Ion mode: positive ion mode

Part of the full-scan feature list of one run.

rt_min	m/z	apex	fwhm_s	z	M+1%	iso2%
0.06	158.962	7.3e1	39	-	-	-
0.70	299.901	8.9e1	4	-	-	-
0.70	383.929	8.6e1	3	-	-	-
0.71	223.986	3.8e2	4	-	-	-
0.71	182.961	3.5e2	5	-	-	-
0.71	111.010	2.8e2	4	-	-	-
0.71	200.971	2.7e2	4	-	-	-
0.71	112.006	2.5e2	5	1	4	-
0.71	213.915	2.4e2	4	-	-	-
0.71	254.941	2.3e2	4	-	-	-
0.71	640.877	1.8e2	3	-	-	-
0.71	638.880	1.6e2	3	-	-	-
0.71	639.876	1.5e2	2	-	-	-
0.71	641.871	1.5e2	4	-	-	-
0.71	671.829	1.4e2	4	-	-	-
0.71	669.830	1.4e2	3	-	-	-
0.71	114.988	1.3e2	5	-	-	-
0.71	128.019	1.3e2	4	-	-	-
0.71	184.962	1.2e2	4	-	-	-
0.71	670.835	1.1e2	3	-	-	-
0.71	151.036	1.0e2	5	-	-	-
0.71	672.819	1.0e2	3	-	-	-
0.71	112.968	9.9e1	5	-	-	-
0.71	231.925	8.9e1	5	-	-	-
0.71	201.974	8.9e1	3	-	-	-
0.71	202.970	8.3e1	3	-	-	-
0.71	415.871	7.9e1	4	-	-	-
0.71	673.827	7.4e1	3	-	-	-
0.71	215.917	5.8e1	4	-	-	-
0.72	225.988	1.4e2	4	-	-	-
0.72	382.927	1.3e2	4	-	-	-
0.72	183.964	9.9e1	4	-	-	-
0.72	414.883	7.0e1	4	-	-	-
0.72	524.897	5.9e1	3	-	-	-
0.72	269.952	5.8e1	4	-	-	-
0.72	244.866	5.8e1	3	-	-	-
0.73	109.999	7.4e2	3	-	-	-
0.73	140.962	2.4e2	4	-	-	-
0.73	385.914	6.7e1	3	-	-	-
0.73	410.925	6.2e1	4	-	-	-
0.78	526.754	4.1e2	3	-	-	-
0.78	274.873	3.4e2	4	-	-	-
0.78	442.793	3.3e2	3	-	-	-
0.78	528.751	2.0e2	3	-	-	-
0.79	542.724	9.2e2	3	-	-	-
0.79	544.724	4.9e2	3	-	-	-
0.79	460.764	3.7e2	3	-	-	-
0.79	444.790	1.2e2	4	-	-	-
0.79	290.842	3.1e3	3	-	-	-
0.79	206.878	1.8e3	3	-	-	-
0.79	122.922	1.1e3	4	-	-	-
0.79	292.845	9.7e2	4	-	-	-
0.79	458.765	7.9e2	3	-	-	-
0.79	208.884	5.8e2	3	-	-	-
0.79	380.765	3.0e2	3	-	-	-
0.79	632.645	2.9e2	2	-	-	-
0.79	716.607	2.6e2	2	-	-	-
0.79	124.923	2.3e2	3	-	-	-
0.79	634.644	2.0e2	2	-	-	-
0.79	616.670	1.8e2	3	-	-	-
0.79	374.806	1.7e2	3	-	-	-
0.79	291.852	1.5e2	2	-	-	-
0.79	626.687	1.3e2	3	-	-	-
0.79	546.730	1.3e2	3	-	-	-
0.79	294.845	1.2e2	3	-	-	-
0.79	962.513	9.9e1	2	-	-	-
0.80	214.845	1.3e2	4	-	-	-
0.81	212.848	4.3e2	3	-	-	-
0.82	112.896	4.6e2	2	-	-	-
0.83	185.032	3.3e2	2	-	-	-
0.83	171.017	2.9e2	2	-	-	-
0.83	340.802	1.1e2	2	-	-	-
0.83	296.064	5.9e1	2	-	-	-
0.84	174.894	1.9e2	5	-	-	-
0.84	105.111	8.1e1	3	-	-	-
0.85	104.103	4.8e2	5	-	-	-
0.85	258.109	1.1e2	3	-	-	-
0.85	133.062	7.6e1	3	-	-	-
0.85	134.049	5.8e1	3	-	-	-
0.85	130.047	3.8e2	4	-	-	-
0.85	102.055	9.5e1	4	-	-	-
0.86	148.057	4.5e2	3	-	-	-
0.86	147.075	2.0e2	4	-	-	-
0.86	104.070	1.6e2	2	-	-	-
0.87	219.025	1.5e2	6	-	-	-
0.88	215.019	1.6e2	4	-	-	-
0.90	455.111	7.0e2	3	-	-	-
0.90	197.006	6.8e1	3	-	-	-
0.90	293.063	4.4e2	3	-	-	-
0.90	138.053	3.2e2	3	-	-	-
0.92	116.068	4.2e2	3	-	-	-
0.92	263.015	3.9e2	8	-	-	-
0.92	161.090	6.3e1	3	-	-	-
0.93	490.177	1.9e2	3	-	-	-
0.93	1065.304	1.8e2	3	-	-	-
0.93	489.190	1.1e2	3	-	-	-
0.93	279.049	9.4e1	4	-	-	-
0.93	666.169	8.7e1	2	-	-	-
0.93	1408.417	8.0e1	2	-	-	-
0.93	503.209	7.4e1	3	-	-	-
0.94	382.077	7.9e2	5	-	-	-
0.94	348.067	7.5e2	3	1	16	-
0.94	543.129	6.6e2	2	1	22	12
0.94	383.077	6.3e2	4	1	15	-
0.94	365.102	4.9e2	4	-	-	-
0.94	335.063	3.4e2	2	-	-	-
0.94	276.119	3.4e2	2	-	-	-
0.94	325.109	3.2e2	2	-	-	-
0.94	127.038	1.7e2	3	-	-	-
0.94	484.115	1.4e2	3	-	-	-
0.94	325.039	1.1e2	2	-	-	-
0.94	514.119	1.1e2	3	-	-	-
0.94	476.159	8.4e1	4	-	-	-
0.94	576.093	6.8e1	3	-	-	-
0.95	381.059	3.2e3	3	-	-	-
0.95	724.196	1.3e2	3	-	-	-
0.95	739.151	9.5e1	3	-	-	-
0.95	247.046	6.4e1	3	-	-	-
0.95	396.032	6.3e1	4	-	-	-
0.95	797.121	6.2e1	5	-	-	-
0.96	643.163	7.9e1	4	-	-	-
0.96	460.201	1.4e2	4	-	-	-
0.98	118.086	1.7e2	4	1	12	-
0.98	517.002	1.4e2	5	-	-	-
1.00	104.106	1.5e2	13	-	-	-
1.01	277.033	7.7e1	9	-	-	-
1.30	118.086	1.8e2	4	1	11	-
1.31	484.115	8.7e1	4	-	-	-
1.32	348.067	7.8e2	3	-	-	-
1.32	349.075	1.2e2	3	-	-	-
1.32	146.093	9.6e1	2	-	-	-
1.32	277.032	8.4e1	4	-	-	-
1.42	133.032	8.4e1	6	-	-	-
1.43	150.058	1.4e2	6	-	-	-
1.51	169.013	1.6e2	8	1	11	-
1.51	242.991	1.4e2	8	-	-	-
1.52	113.022	5.7e1	5	-	-	-
1.53	449.971	7.5e1	6	-	-	-
1.55	437.973	1.1e2	7	-	-	-
1.55	438.974	1.0e2	7	-	-	-
1.56	393.982	1.4e2	7	-	-	-
1.56	438.982	9.4e1	5	-	-	-
1.56	129.019	1.3e2	8	-	-	-
1.57	139.002	1.2e2	7	-	-	-
1.78	141.959	5.6e1	18	-	-	-
1.79	123.042	4.4e2	5	-	-	-
1.79	165.052	4.3e2	6	1	11	-
1.80	330.062	1.5e2	4	-	-	-
1.81	322.083	2.8e2	3	2	33	-
1.81	643.160	1.6e2	4	-	-	-
1.81	130.049	5.8e1	4	-	-	-
1.83	332.132	1.1e2	3	-	-	-
1.84	113.034	8.8e1	4	-	-	-
1.89	182.078	5.6e2	4	-	-	-
1.89	165.052	4.1e2	4	-	-	-
1.89	307.078	2.3e2	4	2	28	-
1.89	136.075	2.1e2	4	-	-	-
1.89	613.154	1.8e2	5	1	33	19
1.89	147.045	1.0e2	3	-	-	-
1.89	183.086	7.3e1	3	-	-	-
1.89	484.120	7.2e1	3	-	-	-
1.89	152.059	5.7e1	3	-	-	-
1.89	346.056	1.7e2	4	-	-	-
1.89	166.059	5.9e1	4	-	-	-
1.89	269.158	5.8e1	2	-	-	-
1.90	101.024	1.1e2	4	1	9	-
1.96	132.098	4.8e2	2	-	-	-
1.96	348.069	2.8e2	3	1	15	-
1.99	269.109	3.0e2	3	-	-	-
1.99	136.060	2.7e2	3	1	6	-
2.05	132.095	6.0e2	2	-	-	-
2.05	152.059	7.8e1	4	-	-	-
2.11	346.114	8.3e1	3	-	-	-
2.14	334.162	6.8e1	4	-	-	-
2.17	229.156	9.9e1	3	-	-	-
2.19	158.962	7.0e1	14	-	-	-
2.19	261.146	6.6e1	4	-	-	-
2.26	158.964	7.3e1	10	-	-	-
2.33	158.961	7.6e1	4	-	-	-
2.55	121.085	1.4e2	3	-	-	-
2.56	120.074	7.4e2	3	-	-	-
2.56	167.092	2.0e2	2	-	-	-
2.56	131.049	1.0e2	3	-	-	-
2.61	158.961	7.5e1	6	-	-	-
2.72	220.118	3.1e2	4	-	-	-
2.79	219.052	7.0e1	3	-	-	-
2.86	203.139	8.6e1	3	-	-	-
2.86	219.050	8.3e1	5	1	11	-
2.86	233.150	7.8e1	3	-	-	-
2.93	474.171	3.2e2	3	-	-	-
3.07	501.122	8.3e1	3	-	-	-
3.09	113.965	6.9e1	82	-	-	-
3.15	448.192	3.9e2	3	1	28	-
3.20	189.073	1.5e2	4	-	-	-
3.21	205.095	3.7e2	3	-	-	-
3.21	189.075	1.5e2	4	-	-	-
3.25	307.167	7.0e1	3	-	-	-
3.27	561.238	1.6e2	2	1	33	-
3.35	261.149	6.2e1	3	-	-	-
3.36	231.170	1.6e2	3	-	-	-
